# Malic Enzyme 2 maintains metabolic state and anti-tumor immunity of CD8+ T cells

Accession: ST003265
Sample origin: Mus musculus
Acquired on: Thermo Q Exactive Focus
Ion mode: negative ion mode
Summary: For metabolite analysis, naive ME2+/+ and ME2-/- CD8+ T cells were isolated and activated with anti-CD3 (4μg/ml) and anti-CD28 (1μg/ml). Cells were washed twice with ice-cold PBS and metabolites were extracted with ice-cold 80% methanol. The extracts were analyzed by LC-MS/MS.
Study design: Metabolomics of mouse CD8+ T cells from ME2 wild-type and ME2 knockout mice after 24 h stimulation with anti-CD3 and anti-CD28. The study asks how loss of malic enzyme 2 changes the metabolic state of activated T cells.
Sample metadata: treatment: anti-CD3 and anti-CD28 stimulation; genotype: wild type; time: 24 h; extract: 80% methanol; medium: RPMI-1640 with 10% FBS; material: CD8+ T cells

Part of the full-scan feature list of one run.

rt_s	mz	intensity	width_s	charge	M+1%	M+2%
147	287.143	2.2e5	10	-	-	-
147	120.017	2.0e5	7	-	-	-
147	339.234	1.8e5	6	-	-	-
147	84.951	1.5e5	9	-	-	-
147	385.237	1.4e5	4	-	-	-
147	265.211	1.3e5	5	-	-	-
147	367.359	1.3e5	46	-	-	-
148	273.128	2.1e6	13	2	29	-
148	219.176	1.9e6	3	-	-	-
148	307.265	1.8e6	5	1	24	-
148	118.904	1.3e6	9	-	-	-
148	393.251	4.4e5	5	-	-	-
148	295.265	3.6e5	5	-	-	-
148	347.260	3.4e5	4	-	-	-
148	265.088	2.8e5	9	-	-	-
148	70.816	2.4e5	4	-	-	-
148	268.156	2.3e5	13	-	-	-
148	228.932	1.9e5	22	-	-	-
148	655.423	1.8e5	9	-	-	-
148	297.281	1.8e5	6	-	-	-
148	291.197	1.6e5	5	-	-	-
148	240.001	1.6e5	25	-	-	-
149	233.155	1.2e6	7	1	22	-
149	343.171	1.2e6	5	1	33	-
149	365.268	8.8e5	5	1	26	-
149	473.284	4.8e5	8	1	29	-
149	371.067	4.6e5	7	-	-	-
149	187.007	3.9e5	7	-	-	-
149	171.013	3.8e5	6	-	-	-
149	379.253	3.4e5	5	-	-	-
149	301.218	3.0e5	4	-	-	-
149	323.257	3.0e5	5	-	-	-
149	325.104	2.8e5	10	-	-	-
149	447.065	2.0e5	5	-	-	-
149	554.290	1.9e5	16	-	-	-
149	274.126	1.7e5	5	-	-	-
149	363.253	1.5e5	4	-	-	-
149	129.092	1.4e5	27	-	-	-
150	265.141	1.1e6	11	-	-	-
150	373.046	8.3e5	5	-	-	-
150	483.277	7.3e5	7	1	47	15
150	396.349	7.1e5	6	1	24	-
150	270.208	6.6e5	5	-	-	-
150	767.549	5.0e5	4	-	-	-
150	249.150	3.4e5	6	-	-	-
150	298.047	2.9e5	5	-	-	-
150	519.407	2.9e5	5	-	-	-
150	428.875	2.6e5	5	-	-	-
150	281.562	2.5e5	8	-	-	-
150	597.339	1.9e5	7	-	-	-
150	310.178	1.7e5	5	-	-	-
151	297.048	1.8e6	11	-	-	-
151	335.187	1.3e6	7	1	20	-
151	267.234	9.5e5	5	-	-	-
151	295.226	7.6e5	6	1	20	-
151	313.079	7.6e5	7	-	-	-
151	221.155	6.7e5	6	-	-	-
151	529.282	6.3e5	5	1	34	-
151	91.022	5.4e5	4	-	-	-
151	220.179	5.0e5	6	-	-	-
151	519.253	3.4e5	5	-	-	-
151	967.560	3.1e5	4	-	-	-
151	336.328	3.0e5	8	-	-	-
151	225.150	3.0e5	6	-	-	-
151	345.187	2.3e5	4	-	-	-
151	183.005	2.1e5	12	-	-	-
151	127.077	2.1e5	6	-	-	-
152	337.237	2.0e6	5	1	22	-
152	739.517	1.5e6	5	1	45	-
152	73.030	9.9e5	18	-	-	-
152	277.218	7.0e5	5	-	-	-
152	640.401	5.5e5	5	1	31	-
152	194.083	5.2e5	5	-	-	-
152	351.222	5.1e5	5	-	-	-
152	187.098	4.5e5	5	-	-	-
152	167.144	2.9e5	7	-	-	-
152	339.216	2.0e5	4	-	-	-
152	489.279	2.0e5	16	-	-	-
152	373.204	1.9e5	6	-	-	-
152	314.079	1.9e5	8	-	-	-
152	323.221	1.8e5	4	-	-	-
152	282.208	1.7e5	6	-	-	-
152	585.291	1.6e5	6	-	-	-
153	630.487	6.8e5	4	-	-	-
153	171.103	6.2e5	7	-	-	-
153	393.114	5.2e5	7	1	30	-
153	596.336	4.3e5	28	-	-	-
153	301.167	4.1e5	5	-	-	-
153	303.103	3.8e5	5	-	-	-
153	443.199	2.8e5	4	-	-	-
153	543.244	2.6e5	8	-	-	-
153	259.112	2.4e5	16	-	-	-
153	340.211	2.0e5	5	-	-	-
153	235.171	1.9e5	6	-	-	-
153	154.064	1.9e5	8	-	-	-
153	157.087	1.7e5	5	-	-	-
153	433.229	1.6e5	8	-	-	-
153	546.272	1.4e5	5	-	-	-
153	434.267	1.4e6	5	1	24	-
153	417.323	6.1e5	6	1	30	-
